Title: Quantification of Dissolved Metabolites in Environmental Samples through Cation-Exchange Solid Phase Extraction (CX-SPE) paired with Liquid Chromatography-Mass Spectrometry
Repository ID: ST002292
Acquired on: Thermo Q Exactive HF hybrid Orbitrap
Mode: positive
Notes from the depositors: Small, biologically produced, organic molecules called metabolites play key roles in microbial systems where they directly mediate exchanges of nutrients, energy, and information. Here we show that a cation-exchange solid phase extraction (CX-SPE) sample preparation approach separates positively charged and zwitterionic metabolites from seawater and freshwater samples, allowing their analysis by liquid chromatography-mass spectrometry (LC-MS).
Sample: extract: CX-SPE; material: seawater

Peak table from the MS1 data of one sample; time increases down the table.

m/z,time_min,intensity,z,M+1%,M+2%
656.253,6.50,6.5e4,-,-,-
302.244,6.50,5.6e4,-,-,-
411.261,6.50,3.3e4,-,-,-
445.667,6.50,3.0e4,-,-,-
158.081,6.50,2.9e4,-,-,-
137.108,6.50,2.6e4,-,-,-
399.972,6.50,2.4e4,-,-,-
340.123,6.50,2.3e4,-,-,-
261.160,6.50,2.2e4,-,-,-
67.030,6.50,1.9e4,-,-,-
121.076,6.50,1.9e4,-,-,-
164.093,6.50,1.7e4,-,-,-
199.108,6.52,1.2e5,-,-,-
139.050,6.52,1.1e5,-,-,-
461.139,6.52,3.2e4,-,-,-
158.118,6.52,3.0e4,-,-,-
106.066,6.52,2.7e4,-,-,-
358.163,6.52,2.5e4,-,-,-
113.084,6.52,2.2e4,-,-,-
294.134,6.52,2.1e4,-,-,-
173.071,6.52,2.1e4,-,-,-
406.204,6.52,2.0e4,-,-,-
145.986,6.52,1.9e4,-,-,-
136.051,6.52,1.8e4,-,-,-
170.100,6.53,3.5e4,-,-,-
226.108,6.53,2.6e4,-,-,-
243.134,6.53,2.2e4,-,-,-
163.087,6.53,2.1e4,-,-,-
355.103,6.53,1.9e4,-,-,-
163.017,6.55,3.7e4,-,-,-
140.107,6.55,2.5e4,-,-,-
540.535,6.55,2.1e4,-,-,-
108.045,6.55,1.9e4,-,-,-
210.074,6.56,4.9e4,-,-,-
122.060,6.56,2.6e4,-,-,-
158.097,6.56,2.0e4,-,-,-
192.123,6.56,1.9e4,-,-,-
297.050,6.58,2.3e4,-,-,-
174.113,6.58,2.3e4,-,-,-
252.049,6.59,3.0e4,-,-,-
78.956,6.59,2.8e4,-,-,-
68.050,6.59,2.3e4,-,-,-
161.092,6.61,4.2e4,-,-,-
556.661,6.61,3.1e4,-,-,-
126.077,6.61,2.7e4,-,-,-
315.158,6.61,2.7e4,-,-,-
209.013,6.61,2.1e4,-,-,-
180.109,6.61,1.8e4,-,-,-
251.223,6.63,2.2e4,-,-,-
188.128,6.64,2.1e4,-,-,-
211.108,6.64,1.9e4,-,-,-
105.045,6.66,1.1e5,-,-,-
142.086,6.66,6.4e4,-,-,-
458.072,6.66,3.0e4,-,-,-
245.113,6.66,2.9e4,-,-,-
669.158,6.66,2.6e4,-,-,-
252.123,6.66,2.1e4,-,-,-
164.107,6.66,2.0e4,-,-,-
366.211,6.66,1.9e4,-,-,-
141.102,6.66,1.7e4,-,-,-
294.134,6.67,2.1e4,-,-,-
209.129,6.67,1.7e4,-,-,-
186.222,6.69,4.4e4,-,-,-
246.985,6.69,2.8e4,-,-,-
100.087,6.69,2.3e4,-,-,-
208.097,6.69,2.2e4,-,-,-
226.054,6.69,2.1e4,-,-,-
288.011,6.69,1.8e4,-,-,-
105.045,6.70,9.0e4,-,-,-
154.050,6.70,3.9e4,-,-,-
126.055,6.70,3.0e4,-,-,-
246.145,6.70,2.5e4,-,-,-
222.149,6.70,2.4e4,-,-,-
371.327,6.70,2.0e4,-,-,-
61.068,6.70,2.0e4,-,-,-
358.234,6.70,1.9e4,-,-,-
308.197,6.70,1.8e4,-,-,-
182.118,6.70,1.7e4,-,-,-
170.081,6.73,3.9e4,-,-,-
102.067,6.73,2.6e4,-,-,-
142.123,6.73,2.3e4,-,-,-
132.066,6.73,2.1e4,-,-,-
680.481,6.73,2.1e4,-,-,-
368.050,6.73,1.9e4,-,-,-
163.123,6.73,1.8e4,-,-,-
106.066,6.73,1.7e4,-,-,-
202.017,6.75,1.1e5,-,-,-
336.148,6.75,6.5e4,-,-,-
446.991,6.75,5.4e4,-,-,-
468.973,6.75,4.9e4,-,-,-
155.082,6.75,4.6e4,-,-,-
680.061,6.75,4.2e4,-,-,-
394.190,6.75,3.8e4,-,-,-
261.955,6.75,3.7e4,-,-,-
290.073,6.75,2.9e4,-,-,-
425.009,6.75,2.4e4,-,-,-
216.124,6.75,2.3e4,-,-,-
646.174,6.75,2.3e4,-,-,-
179.064,6.75,2.2e4,-,-,-
241.096,6.75,2.0e4,-,-,-
212.164,6.75,1.9e4,-,-,-
111.081,6.75,1.7e4,-,-,-
198.113,6.77,2.4e4,-,-,-
381.239,6.77,2.3e4,-,-,-
616.265,6.77,2.0e4,-,-,-
209.013,6.77,2.0e4,-,-,-
316.176,6.77,2.0e4,-,-,-
297.192,6.77,1.8e4,-,-,-
562.613,6.77,1.8e4,-,-,-
156.102,6.80,2.6e4,-,-,-
452.322,6.80,2.4e4,-,-,-
217.107,6.80,1.9e4,-,-,-
674.110,6.80,1.8e4,-,-,-
421.201,6.81,9.6e4,-,-,-
89.072,6.81,6.6e4,-,-,-
273.147,6.81,3.0e4,-,-,-
298.176,6.81,2.8e4,-,-,-
167.082,6.81,2.2e4,-,-,-
105.045,6.83,1.1e5,-,-,-
505.222,6.83,5.6e4,-,-,-
506.206,6.83,4.0e4,-,-,-
319.127,6.83,3.4e4,-,-,-
98.090,6.83,3.3e4,-,-,-
117.103,6.83,2.7e4,-,-,-
324.077,6.83,2.3e4,-,-,-
115.051,6.83,2.1e4,-,-,-
315.158,6.83,2.1e4,-,-,-
202.108,6.83,2.0e4,-,-,-
173.071,6.83,1.9e4,-,-,-
161.096,6.83,1.7e4,-,-,-
105.034,6.84,1.8e4,-,-,-
209.129,6.84,1.7e4,-,-,-
668.157,6.86,7.2e4,-,-,-
247.166,6.86,2.9e4,-,-,-
100.059,6.86,2.9e4,-,-,-
371.229,6.86,2.3e4,-,-,-
245.150,6.86,2.2e4,-,-,-
225.123,6.86,2.1e4,-,-,-
141.102,6.86,1.9e4,-,-,-
204.044,6.88,4.7e4,-,-,-
313.144,6.88,2.2e4,-,-,-
91.042,6.88,2.1e4,-,-,-
141.034,6.88,1.9e4,-,-,-
98.091,6.89,4.7e4,-,-,-
165.139,6.89,1.8e4,-,-,-
523.232,6.89,1.7e4,-,-,-
444.168,6.89,1.7e4,-,-,-
86.097,6.91,9.6e4,-,-,-
556.661,6.91,3.0e4,-,-,-
512.504,6.91,2.5e4,-,-,-
288.145,6.91,1.8e4,-,-,-
393.291,6.91,1.8e4,-,-,-
67.030,6.91,1.8e4,-,-,-
78.956,6.91,1.7e4,-,-,-
216.067,6.91,1.7e4,-,-,-
162.113,6.92,4.6e4,-,-,-
126.078,6.92,3.4e4,-,-,-
82.053,6.92,2.5e4,-,-,-
149.014,6.92,2.4e4,-,-,-
158.097,6.92,2.1e4,-,-,-
280.121,6.94,4.0e4,-,-,-
244.118,6.94,2.4e4,-,-,-
421.234,6.94,2.3e4,-,-,-
94.053,6.94,1.7e4,-,-,-
168.066,6.96,2.4e4,-,-,-
121.076,6.97,1.7e4,-,-,-
183.077,6.99,2.8e4,-,-,-
224.128,6.99,2.2e4,-,-,-
150.078,6.99,2.2e4,-,-,-
399.972,6.99,1.7e4,-,-,-
188.129,7.02,2.3e4,-,-,-
477.226,7.02,2.0e4,-,-,-
132.066,7.02,2.0e4,-,-,-
243.134,7.02,1.7e4,-,-,-
176.092,7.02,1.7e4,-,-,-
110.080,7.05,2.5e4,-,-,-
453.190,7.05,2.5e4,-,-,-
105.045,7.07,9.7e4,-,-,-
98.090,7.07,4.4e4,-,-,-
397.398,7.07,1.7e4,-,-,-
144.102,7.08,1.4e5,-,-,-
172.153,7.08,4.0e4,-,-,-
126.055,7.08,2.0e4,-,-,-
90.056,7.08,2.0e4,-,-,-
224.092,7.08,1.8e4,-,-,-
368.601,7.10,2.4e4,-,-,-
204.124,7.10,2.0e4,-,-,-
366.211,7.10,1.8e4,-,-,-
181.034,7.12,2.4e4,-,-,-
658.251,7.12,2.2e4,-,-,-
118.123,7.13,1.4e5,-,-,-
105.045,7.13,1.1e5,-,-,-
142.080,7.13,5.8e4,-,-,-
98.091,7.13,5.1e4,-,-,-
136.062,7.13,4.6e4,-,-,-
89.108,7.13,3.2e4,-,-,-
107.050,7.13,2.9e4,-,-,-
539.227,7.13,2.5e4,-,-,-
474.646,7.13,2.4e4,-,-,-
163.087,7.13,2.1e4,-,-,-
182.081,7.13,2.0e4,-,-,-
240.123,7.13,2.0e4,-,-,-
352.047,7.13,1.8e4,-,-,-
140.959,7.13,1.7e4,-,-,-
281.150,7.15,3.6e4,-,-,-
131.163,7.15,2.8e4,-,-,-
315.301,7.15,2.2e4,-,-,-
403.234,7.15,2.2e4,-,-,-
185.129,7.15,2.0e4,-,-,-
196.080,7.15,1.8e4,-,-,-
202.108,7.15,1.8e4,-,-,-
180.109,7.15,1.8e4,-,-,-
227.139,7.16,3.7e4,-,-,-
153.066,7.16,3.2e4,-,-,-
551.211,7.16,2.0e4,-,-,-
324.077,7.16,1.8e4,-,-,-
448.165,7.16,1.6e4,-,-,-
230.048,7.18,3.0e4,-,-,-
315.158,7.18,3.0e4,-,-,-
97.065,7.18,2.4e4,-,-,-
358.163,7.18,2.1e4,-,-,-
580.688,7.18,2.1e4,-,-,-
98.061,7.18,1.9e4,-,-,-
62.983,7.19,1.3e5,-,-,-
156.102,7.19,2.3e4,-,-,-
130.123,7.23,1.2e5,-,-,-
105.045,7.23,9.5e4,-,-,-
167.005,7.23,3.7e4,-,-,-
226.122,7.23,3.1e4,-,-,-
224.100,7.23,2.3e4,-,-,-
164.092,7.23,2.3e4,-,-,-
198.149,7.23,2.2e4,-,-,-
243.134,7.23,1.7e4,-,-,-
384.110,7.24,6.7e4,-,-,-
78.956,7.24,2.3e4,-,-,-
207.124,7.24,1.8e4,-,-,-
227.175,7.24,1.7e4,-,-,-
98.090,7.26,2.9e4,-,-,-
251.223,7.26,2.3e4,-,-,-
113.084,7.26,2.3e4,-,-,-
170.129,7.26,1.9e4,-,-,-
208.119,7.27,3.6e4,-,-,-
332.139,7.27,3.3e4,-,-,-
338.161,7.27,3.3e4,-,-,-
504.124,7.29,3.1e4,-,-,-
153.102,7.29,2.5e4,-,-,-
189.020,7.29,2.1e4,-,-,-
261.160,7.29,2.1e4,-,-,-
247.166,7.29,1.9e4,-,-,-
88.022,7.29,1.8e4,-,-,-
193.095,7.31,6.7e4,-,-,-
146.081,7.31,5.5e4,-,-,-
134.102,7.31,2.6e4,-,-,-
166.050,7.31,2.1e4,-,-,-
229.199,7.31,2.1e4,-,-,-
82.946,7.31,2.0e4,-,-,-
191.103,7.31,1.7e4,-,-,-
198.186,7.32,2.5e4,-,-,-
189.066,7.32,2.4e4,-,-,-
521.217,7.32,2.4e4,-,-,-
208.170,7.32,1.9e4,-,-,-
173.092,7.32,1.9e4,-,-,-
220.133,7.32,1.7e4,-,-,-
714.212,7.34,2.3e4,-,-,-
352.047,7.34,1.9e4,-,-,-
328.136,7.35,4.2e4,-,-,-
186.087,7.35,2.4e4,-,-,-
244.118,7.35,2.1e4,-,-,-
167.118,7.35,2.1e4,-,-,-
233.089,7.37,9.2e4,-,-,-
141.114,7.37,2.7e4,-,-,-
246.134,7.37,2.6e4,-,-,-
99.025,7.37,2.5e4,-,-,-
452.322,7.37,2.1e4,-,-,-
209.128,7.37,1.9e4,-,-,-
116.052,7.38,9.9e4,-,-,-
503.124,7.38,9.2e4,-,-,-
134.071,7.38,2.5e4,-,-,-
422.202,7.38,2.0e4,-,-,-
350.119,7.40,9.2e4,-,-,-
128.071,7.40,8.2e4,-,-,-
98.090,7.40,3.4e4,-,-,-
170.104,7.40,2.7e4,-,-,-
167.082,7.40,2.6e4,-,-,-
179.064,7.40,2.4e4,-,-,-
185.128,7.40,2.3e4,-,-,-
197.092,7.40,2.3e4,-,-,-
224.092,7.40,2.0e4,-,-,-
151.050,7.40,1.8e4,-,-,-
111.044,7.41,4.0e4,-,-,-
579.688,7.41,3.3e4,-,-,-
474.646,7.41,2.7e4,-,-,-
149.060,7.41,1.9e4,-,-,-
160.108,7.41,1.9e4,-,-,-
243.134,7.41,1.8e4,-,-,-
412.390,7.43,1.3e5,-,-,-
656.254,7.43,1.1e5,-,-,-
475.143,7.43,3.6e4,-,-,-
171.085,7.43,2.9e4,-,-,-
464.993,7.43,2.5e4,-,-,-
154.086,7.43,2.3e4,-,-,-
314.018,7.43,2.1e4,-,-,-
126.086,7.43,2.1e4,-,-,-
161.096,7.43,1.9e4,-,-,-
462.143,7.43,1.8e4,-,-,-
164.107,7.43,1.8e4,-,-,-
344.228,7.43,1.7e4,-,-,-
249.124,7.44,5.7e4,-,-,-
68.050,7.44,3.2e4,-,-,-
96.058,7.44,3.1e4,-,-,-
590.064,7.44,2.1e4,-,-,-
179.118,7.44,2.1e4,-,-,-
170.092,7.44,1.7e4,-,-,-
358.163,7.46,2.9e4,-,-,-
154.098,7.46,2.8e4,-,-,-
292.036,7.48,1.1e5,-,-,-
152.071,7.48,9.8e4,-,-,-
474.145,7.48,6.6e4,-,-,-
613.246,7.48,6.1e4,-,-,-
550.709,7.48,5.9e4,2,54,-
505.121,7.48,4.0e4,-,-,-
439.211,7.48,3.8e4,-,-,-
174.113,7.48,3.4e4,-,-,-
368.601,7.48,3.3e4,-,-,-
212.164,7.48,2.3e4,-,-,-
315.301,7.48,1.9e4,-,-,-
105.045,7.49,1.2e5,-,-,-
127.050,7.49,1.0e5,-,-,-
154.072,7.49,5.8e4,-,-,-
396.169,7.49,5.0e4,-,-,-
294.033,7.49,4.4e4,-,-,-
391.190,7.49,3.7e4,-,-,-
215.103,7.49,3.3e4,-,-,-
178.986,7.49,2.8e4,-,-,-
61.068,7.49,2.7e4,-,-,-
406.204,7.49,2.5e4,-,-,-
315.158,7.49,2.3e4,-,-,-
235.108,7.49,2.2e4,-,-,-
135.055,7.49,1.9e4,-,-,-
250.107,7.49,1.7e4,-,-,-
180.379,7.51,6.5e4,-,-,-
140.034,7.51,6.5e4,-,-,-
181.647,7.51,6.2e4,-,-,-
85.040,7.51,5.1e4,-,-,-
211.294,7.51,4.2e4,-,-,-
78.956,7.51,3.1e4,-,-,-
114.055,7.51,2.5e4,-,-,-
226.108,7.51,2.3e4,-,-,-
90.056,7.51,2.0e4,-,-,-
108.056,7.51,1.9e4,-,-,-
313.996,7.51,1.8e4,-,-,-
144.928,7.52,2.6e4,-,-,-
371.092,7.52,2.6e4,-,-,-
153.102,7.52,2.0e4,-,-,-
166.975,7.54,7.3e4,-,-,-
122.060,7.54,2.8e4,-,-,-
317.171,7.54,2.0e4,-,-,-
335.159,7.54,2.0e4,-,-,-
105.045,7.55,1.1e5,-,-,-
109.040,7.55,6.5e4,-,-,-
123.103,7.55,5.8e4,-,-,-
232.062,7.55,4.5e4,-,-,-
210.059,7.55,3.8e4,-,-,-
128.107,7.55,3.1e4,-,-,-
410.184,7.55,3.0e4,-,-,-
143.118,7.55,2.8e4,-,-,-
398.125,7.55,2.6e4,-,-,-
84.045,7.55,2.5e4,-,-,-
113.084,7.55,2.4e4,-,-,-
108.081,7.55,2.3e4,-,-,-
216.066,7.55,2.2e4,-,-,-
489.045,7.57,8.1e4,-,-,-
447.691,7.57,4.6e4,-,-,-
158.118,7.57,3.4e4,-,-,-
657.256,7.57,3.2e4,-,-,-
202.993,7.57,3.1e4,-,-,-
183.965,7.58,3.8e4,-,-,-
532.440,7.58,3.7e4,-,-,-
136.994,7.60,4.5e4,-,-,-
382.201,7.60,4.2e4,-,-,-
98.091,7.60,3.7e4,-,-,-
96.078,7.60,3.0e4,-,-,-
564.259,7.60,3.0e4,-,-,-
137.071,7.60,2.5e4,-,-,-
93.034,7.60,2.2e4,-,-,-
126.086,7.60,2.0e4,-,-,-
115.948,7.61,1.2e5,-,-,-
163.001,7.61,5.8e4,-,-,-
90.917,7.61,4.4e4,-,-,-
135.011,7.61,4.1e4,-,-,-
227.236,7.61,3.7e4,-,-,-
100.937,7.63,1.1e5,-,-,-
396.395,7.63,8.6e4,-,-,-
150.965,7.63,6.8e4,-,-,-
336.326,7.63,6.3e4,-,-,-
397.399,7.63,5.0e4,-,-,-
453.190,7.63,3.0e4,-,-,-
460.270,7.63,2.9e4,-,-,-
82.053,7.63,2.3e4,-,-,-
127.062,7.63,2.2e4,-,-,-
